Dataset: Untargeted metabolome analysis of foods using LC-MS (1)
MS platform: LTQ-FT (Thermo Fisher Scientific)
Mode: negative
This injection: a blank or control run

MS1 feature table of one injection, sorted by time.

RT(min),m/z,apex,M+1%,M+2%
0.33,920.721,5.9e2,-,-
0.38,552.446,7.1e2,-,-
0.38,1104.852,5.8e2,-,-
0.46,613.815,1.6e3,-,-
0.46,789.192,1.1e3,-,-
0.46,1381.056,7.6e2,-,-
0.59,613.805,1.4e3,-,-
0.59,789.179,1.1e3,-,-
0.62,552.424,9.8e2,-,-
0.76,920.700,6.9e2,-,-
0.81,920.731,5.6e2,-,-
0.84,552.414,1.0e3,-,-
0.84,394.585,9.4e2,-,-
0.84,424.938,8.5e2,-,-
0.84,460.348,7.0e2,-,-
0.89,1381.027,8.4e2,-,-
0.89,502.206,6.1e2,-,-
0.97,613.818,1.5e3,-,-
0.97,690.543,1.5e3,-,-
0.97,552.437,1.1e3,-,-
0.97,789.195,1.1e3,-,-
0.97,394.601,8.9e2,-,-
0.97,424.953,8.2e2,-,-
1.06,552.440,5.2e2,-,-
1.16,552.451,1.0e3,-,-
1.16,424.963,8.6e2,-,-
1.16,1104.881,5.7e2,-,-
1.20,613.827,1.3e3,-,-
1.32,394.596,8.2e2,-,-
1.37,690.533,1.5e3,-,-
1.37,613.810,1.5e3,-,-
1.37,789.181,1.2e3,-,-
1.37,552.431,9.9e2,-,-
1.37,424.949,8.1e2,-,-
1.37,460.361,5.5e2,-,-
1.37,502.210,5.5e2,-,-
1.49,1348.948,6.6e2,-,-
1.58,394.579,6.5e2,-,-
1.58,394.585,6.0e2,-,-
1.67,690.541,1.2e3,-,-
1.67,613.815,1.0e3,-,-
1.88,1104.828,6.3e2,-,-
1.88,502.202,5.9e2,-,-
1.92,690.527,1.6e3,-,-
1.92,613.801,1.5e3,-,-
1.92,552.422,9.6e2,-,-
1.92,424.942,8.1e2,-,-
1.92,394.590,7.9e2,-,-
1.92,460.353,6.0e2,-,-
2.05,613.786,1.5e3,-,-
2.05,552.409,1.0e3,-,-
2.05,424.934,7.1e2,-,-
2.09,789.139,8.8e2,-,-
2.25,789.158,1.1e3,-,-
2.25,394.581,8.0e2,-,-
2.25,1380.986,7.4e2,-,-
2.25,460.345,6.6e2,-,-
2.25,502.192,6.3e2,-,-
2.29,690.492,1.6e3,-,-
2.29,613.775,1.5e3,-,-
2.29,424.927,7.6e2,-,-
2.42,789.143,1.1e3,-,-
2.47,690.499,1.5e3,-,-
2.47,394.575,8.4e2,-,-
2.47,424.924,8.0e2,-,-
2.50,552.393,7.6e2,-,-
2.50,424.918,6.4e2,-,-
2.54,424.931,8.9e2,-,-
2.54,394.579,8.7e2,-,-
2.54,460.340,6.6e2,-,-
2.54,920.673,6.3e2,-,-
2.63,613.800,1.1e3,-,-
2.67,690.523,1.3e3,-,-
2.67,552.421,8.1e2,-,-
2.76,789.191,1.0e3,-,-
2.80,690.546,1.4e3,-,-
2.80,394.601,7.5e2,-,-
2.80,424.955,7.2e2,-,-
2.80,1104.860,5.3e2,-,-
2.84,613.820,1.3e3,-,-
2.84,1381.059,7.8e2,-,-
2.84,424.961,5.4e2,-,-
2.84,460.368,5.4e2,-,-
2.88,789.162,9.0e2,-,-
2.97,424.948,9.2e2,-,-
2.97,394.596,8.2e2,-,-
2.97,460.360,6.4e2,-,-
3.05,394.587,5.3e2,-,-
3.10,424.941,6.2e2,-,-
3.14,613.810,1.6e3,-,-
3.14,690.534,1.6e3,-,-
3.14,1381.035,7.5e2,-,-
3.14,920.706,6.2e2,-,-
3.14,502.210,6.2e2,-,-
3.19,552.429,1.1e3,-,-
3.27,613.855,6.3e2,-,-
3.31,690.573,1.5e3,-,-
3.31,613.844,1.5e3,-,-
3.35,424.968,8.8e2,-,-
3.44,613.824,1.5e3,-,-
3.44,690.551,1.4e3,-,-
3.44,789.199,1.1e3,-,-
3.44,552.444,8.7e2,-,-
3.44,424.959,7.8e2,-,-
3.60,552.437,8.1e2,-,-
3.60,394.600,5.4e2,-,-
3.65,502.218,5.4e2,-,-
3.65,460.367,5.4e2,-,-
3.73,552.443,8.1e2,-,-
3.73,394.604,7.0e2,-,-
3.85,690.518,7.3e2,-,-
3.93,613.832,1.4e3,-,-
3.93,789.203,1.0e3,-,-
3.93,424.964,7.4e2,-,-
3.97,690.555,1.4e3,-,-
3.97,552.447,9.9e2,-,-
3.97,460.371,5.5e2,-,-
4.01,789.185,9.5e2,-,-
4.05,613.808,1.5e3,-,-
4.05,552.429,9.6e2,-,-
4.05,460.358,6.5e2,-,-
4.05,920.704,6.1e2,-,-
4.18,613.817,1.0e3,-,-
4.22,502.208,5.8e2,-,-
4.26,1104.835,5.9e2,-,-
4.30,690.525,1.5e3,-,-
4.30,1381.031,8.3e2,-,-
4.34,613.798,1.5e3,-,-
4.34,789.173,1.1e3,-,-
4.34,552.422,1.0e3,-,-
4.34,394.590,8.9e2,-,-
4.34,424.943,8.6e2,-,-
4.34,920.689,6.3e2,-,-
4.34,502.203,6.1e2,-,-
4.34,460.353,5.8e2,-,-
4.42,394.590,7.4e2,-,-
4.46,552.434,8.5e2,-,-
4.46,424.948,6.5e2,-,-
4.59,394.584,6.3e2,-,-
4.63,613.773,8.9e2,-,-
4.63,690.491,7.9e2,-,-
4.67,552.409,9.3e2,-,-
4.72,690.506,1.5e3,-,-
4.72,613.785,1.5e3,-,-
4.72,789.147,1.1e3,-,-
4.72,394.578,7.3e2,-,-
4.72,424.923,5.7e2,-,-
4.72,394.573,5.5e2,-,-
4.76,552.402,9.3e2,-,-
4.76,424.928,7.5e2,-,-
4.76,1104.794,5.4e2,-,-
4.81,789.164,1.1e3,-,-
4.84,552.396,5.4e2,-,-
4.96,613.819,1.1e3,-,-
4.96,552.439,7.5e2,-,-
4.96,1381.050,7.0e2,-,-
5.01,613.835,9.9e2,-,-
5.07,703.636,1.9e3,-,-
5.07,280.869,1.6e3,-,-
5.07,469.781,9.8e2,-,-
5.07,660.709,7.2e2,-,-
5.14,789.188,9.1e2,-,-
5.31,789.154,1.2e3,-,-
5.31,552.407,1.0e3,-,-
5.31,424.934,8.5e2,-,-
5.36,613.792,1.4e3,-,-
5.36,920.674,6.1e2,-,-
5.36,1104.801,5.4e2,-,-
5.57,690.491,1.3e3,-,-
5.57,789.126,9.6e2,-,-
5.57,394.570,6.4e2,-,-
5.57,460.331,5.3e2,-,-
5.61,789.165,1.1e3,-,-
5.61,394.589,6.7e2,-,-
5.70,1381.010,8.0e2,-,-
5.75,613.802,1.3e3,-,-
5.75,424.943,6.7e2,-,-
5.92,394.586,8.3e2,-,-
5.92,424.938,7.6e2,-,-
5.92,460.348,6.1e2,-,-
5.96,690.520,1.5e3,-,-
6.00,690.531,1.5e3,-,-
6.00,613.804,1.5e3,-,-
6.00,789.177,1.0e3,-,-
6.09,690.487,1.6e3,-,-
6.09,613.772,1.5e3,-,-
6.09,552.397,1.1e3,-,-
6.09,394.569,8.4e2,-,-
6.18,613.781,1.6e3,-,-
6.18,690.501,1.5e3,-,-
6.18,789.142,1.1e3,-,-
6.18,552.406,1.1e3,-,-
6.18,394.581,8.0e2,-,-
6.18,920.663,6.0e2,-,-
6.18,460.337,5.7e2,-,-
6.28,1380.977,7.6e2,-,-
6.31,690.514,1.4e3,-,-
6.31,502.195,5.9e2,-,-
6.41,690.526,1.2e3,-,-
6.41,613.803,1.2e3,-,-
6.41,394.589,7.1e2,-,-
6.46,1343.900,5.6e2,-,-
6.51,789.191,1.0e3,-,-
6.51,424.952,7.0e2,-,-
6.51,394.602,6.7e2,-,-
6.51,460.367,5.3e2,-,-
6.55,394.606,5.9e2,-,-
6.65,424.955,6.9e2,-,-
6.73,613.810,1.2e3,-,-
6.73,789.179,9.1e2,-,-
6.73,552.429,7.1e2,-,-
6.73,394.596,6.8e2,-,-
6.73,424.947,6.2e2,-,-
6.85,613.822,1.5e3,-,-
6.85,690.548,1.4e3,-,-
6.85,552.441,9.4e2,-,-
7.07,789.211,9.8e2,-,-
7.07,424.966,7.1e2,-,-
7.07,1348.941,5.9e2,-,-
7.18,552.435,7.5e2,-,-
7.22,690.557,1.6e3,-,-
7.26,613.831,1.5e3,-,-
7.26,789.198,1.1e3,-,-
7.26,552.449,9.7e2,-,-
7.26,394.605,8.0e2,-,-
7.26,424.960,7.8e2,-,-
7.26,460.372,6.2e2,-,-
7.26,502.223,6.0e2,-,-
7.26,1104.869,5.6e2,-,-
7.30,690.568,7.5e2,-,-
7.30,394.608,6.7e2,-,-
7.30,424.966,6.4e2,-,-
7.30,460.378,5.8e2,-,-
7.39,613.791,1.6e3,-,-
7.39,552.413,9.9e2,-,-
7.39,394.586,8.6e2,-,-
7.52,690.535,1.6e3,-,-
7.52,789.180,1.1e3,-,-
7.52,552.430,1.0e3,-,-
7.52,1381.026,7.8e2,-,-
7.52,394.594,7.7e2,-,-
7.52,920.696,6.2e2,-,-
7.52,1104.833,6.1e2,-,-
7.61,613.807,1.5e3,-,-
7.61,352.854,6.8e2,-,-
7.64,690.526,1.3e3,-,-
7.64,552.422,9.2e2,-,-
7.64,394.591,7.4e2,-,-
7.64,502.201,5.7e2,-,-
7.64,460.357,5.6e2,-,-
7.69,424.941,6.8e2,-,-
7.73,690.512,1.6e3,-,-
7.73,424.939,8.7e2,-,-
7.73,460.348,6.2e2,-,-
7.85,613.822,9.3e2,-,-
7.93,613.794,1.5e3,-,-
7.93,690.519,1.5e3,-,-
7.93,789.167,1.1e3,-,-
7.99,613.785,1.5e3,-,-
8.04,424.933,8.5e2,-,-
8.04,394.585,7.0e2,-,-
8.16,613.810,1.5e3,-,-
8.16,424.947,8.2e2,-,-
8.29,690.491,8.4e2,-,-
8.29,552.398,5.9e2,-,-
8.37,352.853,5.1e2,-,-
8.41,690.548,1.5e3,-,-
8.41,502.220,5.4e2,-,-
8.50,613.822,1.4e3,-,-
8.50,789.190,1.0e3,-,-
8.54,424.952,7.6e2,-,-
8.59,552.411,9.8e2,-,-
8.59,424.939,7.9e2,-,-
8.59,394.582,6.8e2,-,-
8.59,460.344,6.7e2,-,-
8.59,483.724,6.3e2,-,-
8.63,613.780,1.0e3,-,-
8.63,789.138,8.0e2,-,-
8.63,920.681,5.2e2,-,-
8.68,690.511,1.3e3,-,-
8.68,552.398,6.0e2,-,-
8.82,424.955,6.2e2,-,-
8.86,690.545,1.1e3,-,-
8.86,613.820,1.0e3,-,-
8.86,394.603,6.5e2,-,-
8.98,613.799,1.4e3,-,-
9.03,789.163,9.7e2,-,-
9.03,552.420,8.6e2,-,-
9.03,424.944,8.1e2,-,-
9.03,920.692,6.1e2,-,-
9.12,613.788,1.3e3,-,-
9.12,789.152,9.5e2,-,-
9.17,690.510,1.3e3,-,-
9.17,690.497,1.1e3,-,-
9.17,613.778,9.7e2,-,-
9.17,789.137,8.4e2,-,-
9.17,552.399,7.4e2,-,-
9.17,394.572,5.9e2,-,-
9.17,424.924,5.5e2,-,-
9.21,613.810,1.5e3,-,-
9.21,394.596,8.5e2,-,-
9.21,460.359,6.2e2,-,-
9.33,460.351,5.7e2,-,-
9.46,690.553,1.5e3,-,-
9.46,789.202,1.0e3,-,-
9.60,424.937,7.2e2,-,-
9.60,502.199,5.7e2,-,-
9.68,690.506,8.3e2,-,-
9.72,613.788,1.1e3,-,-
9.89,690.531,1.5e3,-,-
9.89,552.427,1.0e3,-,-
9.89,424.945,8.9e2,-,-
9.89,394.591,8.9e2,-,-
9.93,1104.827,5.7e2,-,-
9.93,920.699,5.5e2,-,-
10.03,552.438,9.8e2,-,-
10.03,424.956,7.2e2,-,-
10.08,460.368,5.9e2,-,-
10.12,613.841,1.1e3,-,-
10.12,552.456,8.0e2,-,-
10.20,502.216,5.5e2,-,-
10.24,552.430,9.4e2,-,-
10.24,424.948,8.1e2,-,-
10.29,789.172,1.0e3,-,-
10.29,394.592,7.8e2,-,-
10.33,690.543,1.5e3,-,-
10.33,424.953,8.1e2,-,-
10.33,394.598,7.2e2,-,-
10.38,613.818,1.5e3,-,-
10.38,394.602,5.3e2,-,-
10.42,552.448,7.7e2,-,-
10.48,316.948,1.9e3,-,-
10.48,520.910,1.3e3,-,-
10.48,656.884,1.2e3,-,-
10.48,394.890,1.1e3,-,-
10.48,248.960,1.1e3,-,-
10.48,598.853,6.8e2,-,-
10.48,326.903,6.3e2,-,-
10.48,530.866,5.9e2,-,-
10.48,190.928,5.7e2,-,-
10.48,462.878,5.5e2,-,-
10.54,690.555,1.5e3,-,-
10.54,789.189,1.1e3,-,-
10.54,394.606,8.6e2,-,-
10.54,920.718,6.4e2,-,-
10.54,502.222,6.2e2,-,-
10.54,460.373,5.9e2,-,-
10.54,235.926,5.9e2,-,-
10.54,190.928,5.7e2,-,-
10.75,424.979,5.3e2,-,-
10.80,613.838,1.0e3,-,-
10.80,613.850,8.8e2,-,-
10.80,1104.891,5.4e2,-,-
10.84,613.846,1.4e3,-,-
10.84,690.577,1.3e3,-,-
10.84,789.222,1.1e3,-,-
10.84,552.469,9.8e2,-,-
10.84,424.974,7.6e2,-,-
10.84,394.620,7.1e2,-,-
10.84,920.756,6.0e2,-,-
10.93,789.241,1.0e3,-,-
10.93,394.626,7.4e2,-,-
10.93,502.251,6.0e2,-,-
11.02,1381.074,7.9e2,-,-
11.02,424.956,6.1e2,-,-
11.02,502.225,5.4e2,-,-
11.10,394.615,7.4e2,-,-
11.10,424.970,7.4e2,-,-
11.10,920.744,6.4e2,-,-
11.26,394.599,8.1e2,-,-
11.35,460.381,6.1e2,-,-
11.40,690.567,1.5e3,-,-
11.40,613.836,1.4e3,-,-
11.40,789.213,1.0e3,-,-
11.40,552.454,9.1e2,-,-
11.48,424.963,7.9e2,-,-
11.52,613.827,1.5e3,-,-
11.56,690.526,7.6e2,-,-
11.60,552.437,7.7e2,-,-
11.64,690.538,1.4e3,-,-
11.85,552.414,7.0e2,-,-
11.85,394.586,6.1e2,-,-
11.85,394.590,5.4e2,-,-
11.98,690.520,1.3e3,-,-
11.98,613.795,1.1e3,-,-
12.02,1381.046,8.9e2,-,-
12.19,613.805,1.5e3,-,-
12.19,552.428,9.6e2,-,-
12.19,424.945,8.3e2,-,-
12.19,394.591,7.8e2,-,-
12.27,690.545,1.4e3,-,-
12.27,552.439,9.7e2,-,-
12.27,394.601,7.0e2,-,-
12.32,424.955,7.4e2,-,-
12.32,920.717,5.6e2,-,-
12.37,613.836,1.3e3,-,-
12.42,613.812,1.4e3,-,-
12.42,424.949,7.5e2,-,-
12.42,394.596,6.9e2,-,-
12.42,502.213,5.8e2,-,-
